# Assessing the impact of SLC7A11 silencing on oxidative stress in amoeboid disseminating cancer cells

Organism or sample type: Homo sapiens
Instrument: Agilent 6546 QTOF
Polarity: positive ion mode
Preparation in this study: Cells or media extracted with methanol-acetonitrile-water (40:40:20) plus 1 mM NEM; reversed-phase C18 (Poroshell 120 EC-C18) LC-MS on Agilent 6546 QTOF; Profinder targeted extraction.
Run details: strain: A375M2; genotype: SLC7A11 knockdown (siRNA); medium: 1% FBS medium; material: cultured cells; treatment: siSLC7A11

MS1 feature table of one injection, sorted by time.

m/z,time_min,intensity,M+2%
1154.655,0.99,4.8e3,-
110.939,1.01,5.9e3,-
396.895,1.02,2.0e4,-
926.767,1.02,5.1e3,-
962.728,1.04,9.1e3,-
414.848,1.04,5.3e3,-
924.786,1.07,9.3e3,-
770.800,1.07,7.1e3,-
528.897,1.07,4.9e3,-
780.772,1.11,5.2e3,-
123.055,1.11,4.7e3,-
1138.690,1.12,7.9e3,36
1116.719,1.16,7.9e3,-
1100.757,1.16,4.8e3,-
750.798,1.21,5.2e3,-
508.000,1.22,4.6e3,-
136.061,1.24,7.3e3,-
766.776,1.26,4.7e3,-
594.838,1.27,7.8e3,-
321.871,1.31,5.0e3,-
1154.665,1.32,4.7e3,-
418.877,1.34,1.0e4,-
978.709,1.36,5.0e3,-
394.839,1.37,5.1e3,-
1000.674,1.37,4.7e3,-
786.766,1.39,1.0e4,-
748.825,1.39,6.2e3,-
427.826,1.39,5.3e3,-
984.710,1.39,4.9e3,-
802.731,1.41,8.5e3,-
808.748,1.41,7.4e3,-
207.923,1.46,6.2e3,-
626.769,1.47,8.8e3,-
610.805,1.49,1.4e4,-
201.101,1.51,7.1e3,-
616.818,1.52,4.5e3,-
924.783,1.52,4.5e3,-
118.927,1.56,9.5e3,-
202.923,1.57,1.5e4,-
742.799,1.57,6.3e3,-
228.923,1.57,5.8e3,-
824.712,1.57,5.3e3,-
550.880,1.59,6.0e3,-
818.697,1.59,5.2e3,-
196.916,1.61,1.7e4,-
394.840,1.66,6.2e3,-
200.928,1.67,1.3e4,-
830.738,1.67,4.5e3,-
550.872,1.69,5.9e3,-
642.741,1.69,4.6e3,-
396.828,1.72,4.7e3,-
198.917,1.74,6.7e3,-
215.920,1.74,5.7e3,-
394.850,1.77,8.2e3,-
632.786,1.79,8.1e3,-
414.849,1.79,6.6e3,-
197.923,1.82,7.3e3,-
654.765,1.87,5.0e3,-
818.699,1.89,5.2e3,-
396.897,1.91,9.0e3,-
572.860,1.91,5.0e3,-
830.726,1.91,4.5e3,-
236.909,1.92,5.6e3,-
808.745,1.92,5.1e3,-
216.921,1.92,4.9e3,-
626.770,1.94,1.1e4,-
418.873,1.97,7.0e3,-
808.753,2.02,5.4e3,-
212.879,2.04,8.9e3,-
278.905,2.09,9.4e3,-
218.910,2.09,8.3e3,-
444.798,2.11,6.7e3,-
218.888,2.14,1.1e4,-
420.855,2.14,5.7e3,-
418.867,2.14,5.5e3,-
434.843,2.16,1.9e4,-
246.933,2.16,1.8e4,-
440.859,2.16,6.1e3,-
340.845,2.17,4.6e3,-
242.916,2.19,9.3e3,-
252.872,2.21,5.0e3,-
185.892,2.21,4.5e3,-
396.895,2.24,7.5e3,-
321.872,2.24,5.5e3,-
224.885,2.26,7.4e3,-
642.736,2.27,6.1e3,-
326.867,2.27,5.4e3,-
444.799,2.29,8.0e3,-
654.769,2.29,5.2e3,-
332.856,2.29,5.2e3,-
236.909,2.31,5.5e3,-
959.957,2.31,5.4e3,-
612.782,2.32,5.1e3,-
226.896,2.32,4.9e3,-
200.899,2.34,5.9e3,-
786.768,2.34,5.0e3,-
214.927,2.36,2.3e4,-
176.979,2.36,9.0e3,-
230.889,2.37,1.2e4,-
376.903,2.37,6.8e3,-
840.680,2.37,4.5e3,-
258.881,2.39,9.9e3,-
802.734,2.42,5.9e3,-
314.878,2.42,5.8e3,-
302.891,2.46,1.1e4,-
126.936,2.46,1.1e4,-
824.714,2.46,5.1e3,-
396.897,2.47,7.9e3,-
406.852,2.47,7.7e3,-
392.884,2.47,5.2e3,-
320.851,2.47,5.0e3,-
233.890,2.49,7.5e3,-
252.864,2.51,8.0e3,-
648.752,2.51,7.6e3,-
959.962,2.52,5.7e3,-
298.869,2.54,1.7e4,-
418.877,2.54,7.6e3,-
174.877,2.54,5.0e3,-
456.825,2.56,9.8e3,-
642.739,2.56,6.2e3,-
472.791,2.56,4.6e3,-
117.931,2.57,1.6e4,-
450.809,2.57,1.1e4,-
271.916,2.57,5.6e3,-
304.885,2.59,7.9e3,-
510.825,2.59,4.8e3,-
414.840,2.61,1.1e4,-
410.816,2.62,1.0e4,-
824.718,2.62,4.7e3,-
780.756,2.66,6.2e3,-
224.905,2.66,5.6e3,-
440.849,2.69,6.6e3,-
413.849,2.69,4.9e3,-
282.892,2.71,1.9e4,20
109.942,2.71,1.5e4,-
118.947,2.71,9.8e3,-
225.901,2.71,4.5e3,-
356.891,2.72,8.3e3,-
375.904,2.72,7.0e3,-
208.908,2.72,5.3e3,-
316.880,2.72,5.2e3,-
324.868,2.72,4.5e3,-
297.905,2.74,8.4e3,-
217.913,2.74,6.3e3,-
398.873,2.76,1.1e4,-
146.172,2.76,8.8e3,-
572.836,2.76,8.2e3,-
199.440,2.76,4.9e3,-
182.927,2.77,1.6e4,-
396.885,2.77,1.2e4,-
210.923,2.77,1.1e4,-
376.899,2.77,8.8e3,-
464.847,2.77,8.0e3,64
594.807,2.77,6.5e3,79
344.097,2.77,5.5e3,-
407.857,2.77,5.1e3,-
221.956,2.79,8.6e3,-
162.919,2.79,8.1e3,-
104.940,2.79,6.6e3,-
103.943,2.79,6.0e3,-
300.875,2.79,4.9e3,-
220.922,2.81,1.1e4,28
297.907,2.81,7.9e3,-
418.852,2.81,7.3e3,-
334.901,2.81,6.3e3,-
338.882,2.81,5.0e3,-
189.934,2.82,1.3e4,-
120.953,2.82,1.3e4,-
288.897,2.82,9.9e3,-
309.889,2.82,9.9e3,-
397.872,2.82,9.3e3,-
309.391,2.82,9.2e3,-
115.956,2.82,7.0e3,-
216.950,2.82,6.9e3,-
378.862,2.82,6.8e3,-
201.420,2.82,6.7e3,-
209.924,2.84,2.3e4,-
100.963,2.84,1.9e4,-
200.919,2.84,1.4e4,-
308.891,2.84,9.5e3,-
131.472,2.84,9.0e3,-
298.903,2.84,6.9e3,-
124.961,2.84,5.9e3,-
143.969,2.84,5.8e3,-
201.918,2.84,5.4e3,-
202.911,2.84,5.2e3,-
308.942,2.84,5.1e3,-
299.886,2.84,4.8e3,-
258.917,2.84,4.6e3,-
266.926,2.86,1.7e4,17
111.957,2.86,1.4e4,-
220.909,2.86,1.4e4,-
111.459,2.86,1.2e4,-
130.948,2.86,1.2e4,-
144.946,2.86,1.2e4,-
286.914,2.86,1.1e4,-
101.953,2.86,1.1e4,-
244.945,2.86,9.7e3,-
102.951,2.86,6.4e3,-
190.933,2.86,5.5e3,-
